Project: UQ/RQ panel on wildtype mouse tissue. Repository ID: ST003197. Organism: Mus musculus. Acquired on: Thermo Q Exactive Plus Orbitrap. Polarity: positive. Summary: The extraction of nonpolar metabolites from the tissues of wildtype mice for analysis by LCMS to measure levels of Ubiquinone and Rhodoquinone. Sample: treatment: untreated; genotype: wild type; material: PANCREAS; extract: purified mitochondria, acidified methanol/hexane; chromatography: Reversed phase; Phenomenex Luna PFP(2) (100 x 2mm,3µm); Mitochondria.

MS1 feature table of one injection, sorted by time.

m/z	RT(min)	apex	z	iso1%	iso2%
854.579	0.53	2.7e4	1	44	57
726.543	0.53	2.3e4	-	-	-
832.594	0.54	2.9e4	-	-	-
878.556	0.54	2.8e4	1	60	-
864.564	0.54	2.3e4	1	81	-
878.563	0.59	3.3e4	-	-	-
907.526	0.59	2.9e4	-	-	-
932.522	0.59	2.5e4	-	-	-
880.488	0.59	4.0e4	-	-	-
931.519	0.60	4.4e4	-	-	-
881.499	0.60	4.1e4	-	-	-
932.509	0.61	2.6e4	-	-	-
828.512	0.62	2.2e4	-	-	-
826.563	0.62	2.1e4	-	-	-
862.533	0.62	6.5e4	-	-	-
861.523	0.62	3.6e4	-	-	-
882.482	0.62	2.3e4	-	-	-
907.595	0.62	4.4e4	-	-	-
958.531	0.62	2.6e4	-	-	-
820.582	0.62	2.4e4	-	-	-
884.532	0.62	2.2e4	-	-	-
878.549	0.63	3.6e4	-	-	-
815.554	0.63	2.4e4	-	-	-
752.550	0.63	3.4e4	-	-	-
620.441	0.63	2.7e4	-	-	-
830.562	0.63	2.5e4	-	-	-
725.527	0.63	2.4e4	-	-	-
822.540	0.63	2.2e4	-	-	-
884.522	0.64	2.1e4	-	-	-
890.464	0.64	6.2e4	-	-	-
724.529	0.64	4.5e4	-	-	-
891.448	0.64	4.0e4	-	-	-
865.576	0.64	2.6e4	-	-	-
750.538	0.64	5.8e4	1	53	-
890.597	0.64	2.9e4	-	-	-
813.677	0.64	6.6e4	-	-	-
834.514	0.64	3.0e4	-	-	-
745.566	0.64	2.5e4	-	-	-
726.542	0.64	2.3e4	-	-	-
708.494	0.65	2.8e4	-	-	-
850.568	0.65	2.7e4	-	-	-
836.285	0.65	2.6e4	-	-	-
880.601	0.65	2.9e4	-	-	-
832.597	0.65	2.2e4	-	-	-
892.458	0.65	3.1e4	-	-	-
820.589	0.65	2.7e4	-	-	-
749.601	0.65	2.9e4	-	-	-
944.481	0.65	2.6e4	-	-	-
772.607	0.66	5.3e4	1	54	-
816.575	0.66	4.7e4	-	-	-
621.303	0.66	3.4e4	1	32	-
777.560	0.66	2.6e4	-	-	-
649.093	0.66	2.1e4	-	-	-
890.627	0.67	3.4e4	-	-	-
929.602	0.67	2.8e4	-	-	-
835.607	0.67	2.6e4	-	-	-
634.451	0.67	2.3e4	-	-	-
836.417	0.67	3.6e4	-	-	-
815.683	0.68	6.5e4	-	-	-
878.548	0.68	3.9e4	-	-	-
616.464	0.68	3.5e4	1	41	-
601.522	0.68	2.9e4	-	-	-
893.473	0.68	2.4e4	-	-	-
796.583	0.68	3.9e4	-	-	-
878.531	0.68	3.3e4	-	-	-
900.553	0.68	2.7e4	-	-	-
828.523	0.68	2.2e4	-	-	-
716.535	0.69	2.2e4	-	-	-
745.572	0.69	2.7e4	-	-	-
674.506	0.69	2.4e4	-	-	-
822.552	0.69	2.2e4	-	-	-
752.557	0.70	3.8e4	-	-	-
815.703	0.70	5.8e4	-	-	-
742.545	0.70	3.2e4	-	-	-
616.182	0.70	2.7e4	1	33	-
602.208	0.70	3.5e4	1	23	-
979.585	0.71	5.5e4	1	48	-
804.552	0.71	5.3e4	-	-	-
757.559	0.71	3.9e4	-	-	-
854.584	0.71	3.2e4	-	-	-
832.590	0.71	3.0e4	1	64	-
624.198	0.71	3.7e4	1	45	-
733.559	0.71	3.1e4	-	-	-
830.564	0.71	2.6e4	-	-	-
874.725	0.71	4.1e4	1	62	-
817.675	0.71	3.6e4	-	-	-
820.584	0.71	2.6e4	-	-	-
608.229	0.71	2.4e4	-	-	-
927.758	0.72	4.2e4	-	-	-
929.607	0.72	2.9e4	-	-	-
610.171	0.72	2.8e4	-	-	-
958.529	0.72	2.2e4	-	-	-
816.685	0.72	6.9e4	-	-	-
767.566	0.72	5.2e4	-	-	-
890.620	0.72	4.3e4	-	-	-
749.601	0.72	3.6e4	-	-	-
772.602	0.72	3.5e4	-	-	-
929.585	0.72	3.5e4	-	-	-
861.524	0.72	3.1e4	-	-	-
630.548	0.73	6.2e4	-	-	-
903.588	0.73	5.2e4	-	-	-
835.626	0.73	3.3e4	-	-	-
854.584	0.73	3.2e4	-	-	-
928.586	0.73	5.3e4	-	-	-
816.576	0.73	4.8e4	1	45	-
880.600	0.73	3.7e4	-	-	-
631.556	0.73	2.6e4	-	-	-
865.569	0.73	2.4e4	-	-	-
900.555	0.73	2.2e4	1	69	-
604.537	0.74	5.7e4	-	-	-
957.524	0.74	4.1e4	-	-	-
777.550	0.74	2.2e4	-	-	-
737.582	0.74	2.5e4	-	-	-
929.605	0.74	3.0e4	-	-	-
773.608	0.74	2.2e4	-	-	-
827.577	0.75	3.5e4	-	-	-
833.441	0.75	2.4e4	-	-	-
817.678	0.75	2.9e4	-	-	-
828.539	0.75	2.7e4	-	-	-
928.609	0.75	5.5e4	-	-	-
798.526	0.75	3.8e4	-	-	-
800.539	0.75	3.3e4	-	-	-
927.526	0.75	2.6e4	-	-	-
799.546	0.75	2.1e4	-	-	-
878.565	0.75	3.9e4	-	-	-
805.553	0.75	3.5e4	-	-	-
834.245	0.76	2.7e4	-	-	-
832.598	0.76	2.6e4	-	-	-
826.575	0.76	6.3e4	-	-	-
761.215	0.76	2.7e4	-	-	-
820.558	0.77	2.5e4	-	-	-
796.570	0.77	3.5e4	-	-	-
912.585	0.77	3.3e4	-	-	-
881.490	0.77	4.1e4	-	-	-
835.604	0.77	2.4e4	-	-	-
834.515	0.78	3.1e4	-	-	-
944.488	0.78	2.2e4	-	-	-
610.184	0.78	3.8e4	-	-	-
773.606	0.78	2.3e4	-	-	-
929.597	0.79	2.7e4	-	-	-
892.480	0.79	2.3e4	-	-	-
817.658	0.79	2.3e4	-	-	-
773.619	0.80	2.4e4	-	-	-
874.730	0.80	4.4e4	-	-	-
749.616	0.80	3.4e4	-	-	-
928.587	0.81	4.3e4	-	-	-
836.418	0.81	3.3e4	-	-	-
907.596	0.81	4.5e4	-	-	-
891.471	0.81	2.9e4	-	-	-
944.476	0.81	2.1e4	-	-	-
737.582	0.82	2.3e4	-	-	-
930.588	0.82	2.1e4	-	-	-
878.566	0.82	3.2e4	-	-	-
907.621	0.82	5.2e4	-	-	-
742.538	0.83	2.5e4	-	-	-
745.570	0.83	2.1e4	-	-	-
836.284	0.83	2.5e4	-	-	-
854.594	0.83	2.3e4	-	-	-
878.550	0.84	3.2e4	-	-	-
794.569	0.84	3.7e4	-	-	-
892.454	0.84	2.6e4	-	-	-
601.515	0.84	2.3e4	-	-	-
875.731	0.84	2.2e4	-	-	-
861.520	0.85	3.9e4	-	-	-
891.443	0.85	3.1e4	-	-	-
797.580	0.85	2.1e4	-	-	-
836.417	0.85	3.3e4	-	-	-
832.585	0.85	2.5e4	-	-	-
842.575	0.86	6.8e4	1	25	-
878.564	0.86	3.3e4	-	-	-
882.509	0.86	2.4e4	-	-	-
834.516	0.86	3.3e4	1	68	-
929.606	0.86	2.7e4	-	-	-
891.472	0.87	3.1e4	-	-	-
601.525	0.87	2.4e4	-	-	-
773.622	0.87	2.3e4	-	-	-
864.553	0.87	3.6e4	-	-	-
854.593	0.87	2.2e4	-	-	-
832.595	0.87	2.1e4	-	-	-
777.553	0.87	2.4e4	-	-	-
817.661	0.88	2.8e4	-	-	-
828.522	0.88	2.2e4	-	-	-
835.601	0.88	2.3e4	-	-	-
878.543	0.89	3.2e4	1	45	-
836.417	0.89	3.2e4	-	-	-
772.606	0.89	5.0e4	-	-	-
912.580	0.89	2.7e4	-	-	-
944.486	0.89	2.2e4	-	-	-
834.532	0.90	3.4e4	-	-	-
933.536	0.90	2.4e4	-	-	-
760.223	0.90	4.9e4	-	-	-
892.455	0.90	2.7e4	-	-	-
834.242	0.90	2.3e4	-	-	-
835.540	0.90	2.4e4	-	-	-
865.571	0.90	2.3e4	-	-	-
804.553	0.91	4.0e4	-	-	-
892.479	0.91	2.5e4	-	-	-
815.552	0.91	2.8e4	-	-	-
932.512	0.91	2.5e4	-	-	-
835.605	0.91	2.4e4	-	-	-
